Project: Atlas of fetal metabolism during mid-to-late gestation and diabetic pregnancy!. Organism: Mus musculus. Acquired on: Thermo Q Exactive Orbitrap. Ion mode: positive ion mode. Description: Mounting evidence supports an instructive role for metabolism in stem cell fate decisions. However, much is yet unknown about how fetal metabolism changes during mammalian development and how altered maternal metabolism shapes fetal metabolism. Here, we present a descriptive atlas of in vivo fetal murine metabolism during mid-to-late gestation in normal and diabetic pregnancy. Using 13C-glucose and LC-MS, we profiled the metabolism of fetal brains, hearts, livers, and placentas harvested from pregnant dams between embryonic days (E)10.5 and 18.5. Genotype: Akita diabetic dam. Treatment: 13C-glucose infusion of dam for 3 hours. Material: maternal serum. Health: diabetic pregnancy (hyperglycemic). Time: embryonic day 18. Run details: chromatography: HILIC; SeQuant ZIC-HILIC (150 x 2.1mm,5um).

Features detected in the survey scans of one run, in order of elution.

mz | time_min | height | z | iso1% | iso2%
167.1537 | 0.19 | 2.9e4 | - | - | -
211.0662 | 0.42 | 4.0e3 | - | - | -
137.0245 | 0.53 | 3.7e3 | - | - | -
421.1976 | 0.53 | 3.7e3 | - | - | -
212.0155 | 0.59 | 2.3e4 | - | - | -
212.1361 | 0.59 | 1.7e4 | - | - | -
182.1169 | 0.59 | 4.9e3 | - | - | -
226.1584 | 0.64 | 4.4e3 | - | - | -
212.1149 | 0.70 | 1.3e4 | - | - | -
423.2467 | 0.70 | 4.7e3 | - | - | -
424.3610 | 0.76 | 3.7e3 | - | - | -
627.1124 | 0.81 | 5.5e3 | - | - | -
161.1166 | 0.81 | 4.4e3 | - | - | -
229.1984 | 0.81 | 4.2e3 | - | - | -
295.1641 | 0.87 | 5.7e3 | - | - | -
399.2107 | 0.87 | 5.1e3 | - | - | -
319.1649 | 0.87 | 4.5e3 | - | - | -
177.0852 | 0.93 | 5.5e3 | - | - | -
538.0102 | 0.93 | 4.8e3 | - | - | -
211.1432 | 0.93 | 4.8e3 | - | - | -
149.0592 | 0.93 | 4.7e3 | - | - | -
313.9818 | 0.98 | 6.1e3 | - | - | -
118.0520 | 0.98 | 5.4e3 | - | - | -
239.1479 | 0.98 | 5.1e3 | - | - | -
204.1588 | 0.98 | 4.8e3 | - | - | -
359.1205 | 0.98 | 4.7e3 | - | - | -
89.0712 | 0.98 | 4.7e3 | - | - | -
171.1371 | 1.04 | 2.2e4 | - | - | -
212.0515 | 1.04 | 2.2e4 | - | - | -
212.1186 | 1.04 | 6.4e3 | - | - | -
382.0387 | 1.04 | 5.4e3 | - | - | -
370.1843 | 1.04 | 4.9e3 | - | - | -
405.2210 | 1.04 | 4.5e3 | - | - | -
212.1270 | 1.10 | 6.4e4 | 1 | 7 | -
104.0820 | 1.10 | 8.1e3 | - | - | -
234.1702 | 1.10 | 5.9e3 | - | - | -
234.1139 | 1.10 | 5.7e3 | - | - | -
262.1228 | 1.10 | 5.6e3 | - | - | -
295.9714 | 1.10 | 5.2e3 | - | - | -
134.0807 | 1.10 | 5.1e3 | - | - | -
424.1840 | 1.10 | 4.9e3 | - | - | -
234.0638 | 1.10 | 4.8e3 | - | - | -
212.1779 | 1.15 | 6.0e4 | - | - | -
339.6194 | 1.15 | 6.0e3 | - | - | -
167.0810 | 1.15 | 5.1e3 | - | - | -
218.1015 | 1.15 | 5.1e3 | - | - | -
460.0325 | 1.15 | 4.8e3 | - | - | -
299.2568 | 1.15 | 4.3e3 | - | - | -
148.0339 | 1.15 | 4.2e3 | - | - | -
315.1568 | 1.21 | 8.2e4 | 1 | 12 | -
342.2005 | 1.21 | 2.1e4 | - | - | -
122.0268 | 1.21 | 6.8e3 | - | - | -
478.0264 | 1.21 | 5.1e3 | - | - | -
138.0544 | 1.21 | 5.0e3 | - | - | -
147.0799 | 1.21 | 4.9e3 | - | - | -
220.1319 | 1.21 | 4.8e3 | - | - | -
184.9654 | 1.21 | 4.6e3 | - | - | -
478.9725 | 1.43 | 3.2e5 | - | - | -
434.0307 | 1.43 | 2.1e5 | - | - | -
379.2082 | 1.43 | 2.1e5 | - | - | -
540.3614 | 1.47 | 3.8e5 | - | - | -
667.9470 | 1.47 | 3.8e5 | - | - | -
309.5229 | 1.47 | 3.7e5 | - | - | -
621.3078 | 1.47 | 3.6e5 | - | - | -
85.5070 | 1.47 | 3.1e5 | - | - | -
324.4192 | 1.47 | 3.1e5 | - | - | -
404.2485 | 1.47 | 3.1e5 | - | - | -
484.3137 | 1.47 | 2.8e5 | - | - | -
876.5564 | 1.47 | 2.4e5 | - | - | -
498.3082 | 1.47 | 2.4e5 | - | - | -
92.7323 | 1.52 | 3.4e5 | - | - | -
280.2963 | 1.52 | 3.0e5 | - | - | -
419.7730 | 1.52 | 3.0e5 | - | - | -
463.7814 | 1.52 | 2.9e5 | - | - | -
87.0626 | 1.52 | 2.0e5 | - | - | -
91.2867 | 1.57 | 3.8e5 | - | - | -
558.5058 | 1.57 | 3.7e5 | - | - | -
407.2631 | 1.57 | 3.6e5 | - | - | -
724.9625 | 1.57 | 3.4e5 | 2 | 80 | -
91.2856 | 1.57 | 3.3e5 | - | - | -
740.5191 | 1.57 | 3.1e5 | - | - | -
271.2254 | 1.57 | 2.9e5 | - | - | -
87.3990 | 1.57 | 2.2e5 | - | - | -
70.8197 | 1.57 | 2.1e5 | - | - | -
149.0228 | 1.57 | 1.8e5 | - | - | -
279.1582 | 1.61 | 3.9e5 | - | - | -
394.3510 | 1.61 | 3.7e5 | - | - | -
280.2030 | 1.61 | 3.5e5 | - | - | -
491.7939 | 1.61 | 3.4e5 | - | - | -
226.2157 | 1.61 | 3.2e5 | - | - | -
296.2935 | 1.61 | 2.9e5 | - | - | -
288.2521 | 1.61 | 2.5e5 | - | - | -
141.1363 | 1.61 | 2.4e5 | - | - | -
483.4871 | 1.66 | 3.9e5 | - | - | -
392.7677 | 1.66 | 3.7e5 | - | - | -
403.9879 | 1.66 | 3.7e5 | - | - | -
300.2886 | 1.66 | 3.6e5 | - | - | -
482.4038 | 1.66 | 3.4e5 | - | - | -
153.0904 | 1.66 | 3.0e5 | - | - | -
438.3772 | 1.66 | 2.5e5 | - | - | -
261.2203 | 1.66 | 2.1e5 | - | - | -
561.1816 | 1.70 | 3.7e5 | - | - | -
196.1689 | 1.70 | 3.7e5 | - | - | -
299.2570 | 1.70 | 3.6e5 | - | - | -
320.2054 | 1.70 | 3.2e5 | - | - | -
175.0959 | 1.70 | 3.2e5 | - | - | -
256.2177 | 1.70 | 3.1e5 | - | - | -
332.2783 | 1.70 | 2.7e5 | - | - | -
81.0692 | 1.70 | 2.7e5 | - | - | -
165.1632 | 1.70 | 2.5e5 | - | - | -
297.2324 | 1.70 | 2.1e5 | - | - | -
561.6718 | 1.75 | 3.4e5 | - | - | -
365.2995 | 1.75 | 2.9e5 | - | - | -
195.1372 | 1.75 | 2.8e5 | - | - | -
111.0803 | 1.75 | 2.7e5 | - | - | -
399.1424 | 1.75 | 2.6e5 | - | - | -
308.2055 | 1.75 | 2.4e5 | - | - | -
118.0649 | 1.75 | 2.0e5 | - | - | -
502.2912 | 1.80 | 3.4e5 | - | - | -
326.2310 | 1.80 | 3.2e5 | - | - | -
283.2343 | 1.80 | 3.1e5 | - | - | -
253.1425 | 1.80 | 3.1e5 | - | - | -
304.1741 | 1.80 | 3.0e5 | - | - | -
790.3786 | 1.80 | 3.0e5 | - | - | -
237.1477 | 1.80 | 3.0e5 | - | - | -
290.2100 | 1.80 | 2.9e5 | - | - | -
340.0836 | 1.80 | 2.9e5 | - | - | -
169.0853 | 1.80 | 2.9e5 | - | - | -
228.1949 | 1.80 | 2.8e5 | - | - | -
229.1427 | 1.80 | 2.7e5 | - | - | -
139.1112 | 1.80 | 2.5e5 | - | - | -
107.0702 | 1.80 | 2.4e5 | - | - | -
256.3058 | 1.80 | 2.0e5 | - | - | -
239.1634 | 1.80 | 2.0e5 | - | - | -
199.1321 | 1.80 | 1.7e5 | - | - | -
272.2574 | 1.84 | 4.0e5 | - | - | -
432.2786 | 1.84 | 3.9e5 | - | - | -
246.1691 | 1.84 | 3.8e5 | - | - | -
115.0752 | 1.84 | 3.7e5 | - | - | -
198.1482 | 1.84 | 3.2e5 | - | - | -
336.2005 | 1.84 | 3.1e5 | - | - | -
479.4553 | 1.84 | 3.1e5 | - | - | -
476.3045 | 1.84 | 3.0e5 | - | - | -
149.1167 | 1.84 | 2.6e5 | - | - | -
435.1634 | 1.84 | 2.5e5 | - | - | -
169.1215 | 1.84 | 2.4e5 | - | - | -
478.2909 | 1.84 | 2.2e5 | - | - | -
224.1636 | 1.89 | 3.8e5 | - | - | -
244.2263 | 1.89 | 2.6e5 | - | - | -
433.1480 | 1.89 | 2.5e5 | - | - | -
127.1114 | 1.89 | 1.8e5 | - | - | -
232.1533 | 1.89 | 1.8e5 | - | - | -
274.1638 | 1.94 | 3.6e5 | - | - | -
186.1118 | 1.94 | 3.1e5 | - | - | -
230.1742 | 1.94 | 2.6e5 | - | - | -
238.1194 | 1.98 | 3.4e5 | - | - | -
226.1429 | 1.98 | 3.0e5 | - | - | -
239.1745 | 1.98 | 2.7e5 | - | - | -
167.1061 | 1.98 | 2.2e5 | - | - | -
412.3036 | 2.03 | 3.8e5 | - | - | -
349.2358 | 2.03 | 3.6e5 | - | - | -
302.1585 | 2.03 | 3.6e5 | - | - | -
216.1588 | 2.03 | 3.1e5 | - | - | -
222.0575 | 2.03 | 2.9e5 | - | - | -
143.1061 | 2.03 | 2.8e5 | - | - | -
166.1220 | 2.03 | 2.5e5 | - | - | -
217.1586 | 2.03 | 2.0e5 | - | - | -
318.1897 | 2.03 | 1.9e5 | - | - | -
144.1014 | 2.03 | 1.3e5 | - | - | -
233.1278 | 2.08 | 3.6e5 | - | - | -
192.1806 | 2.08 | 2.9e5 | - | - | -
282.3389 | 2.08 | 2.8e5 | - | - | -
137.0804 | 2.08 | 2.3e5 | - | - | -
395.3615 | 2.08 | 1.8e5 | - | - | -
475.3512 | 2.08 | 1.3e5 | - | - | -
313.3198 | 2.13 | 3.2e5 | - | - | -
247.0527 | 2.13 | 2.4e5 | - | - | -
188.1472 | 2.13 | 2.3e5 | - | - | -
152.0468 | 2.13 | 9.7e4 | - | - | -
173.1166 | 2.13 | 9.1e4 | - | - | -
342.3099 | 2.17 | 3.0e5 | - | - | -
156.1014 | 2.17 | 2.4e5 | - | - | -
383.3250 | 2.17 | 2.1e5 | - | - | -
220.1534 | 2.17 | 1.2e5 | - | - | -
197.0929 | 2.23 | 3.0e5 | - | - | -
280.3112 | 2.23 | 2.9e5 | - | - | -
162.1119 | 2.23 | 2.3e5 | - | - | -
282.1092 | 2.23 | 2.2e5 | - | - | -
251.0475 | 2.23 | 2.0e5 | - | - | -
217.1540 | 2.23 | 1.5e5 | - | - | -
125.0707 | 2.23 | 1.2e5 | - | - | -
174.0545 | 2.23 | 1.1e5 | - | - | -
143.0810 | 2.23 | 9.4e4 | - | - | -
100.0758 | 2.27 | 3.2e5 | - | - | -
146.0595 | 2.27 | 1.7e5 | - | - | -
203.1269 | 2.27 | 1.0e5 | - | - | -
131.1175 | 2.27 | 9.8e4 | - | - | -
255.0643 | 2.27 | 9.4e4 | - | - | -
439.3511 | 2.27 | 8.4e4 | - | - | -
590.3580 | 2.32 | 3.0e5 | - | - | -
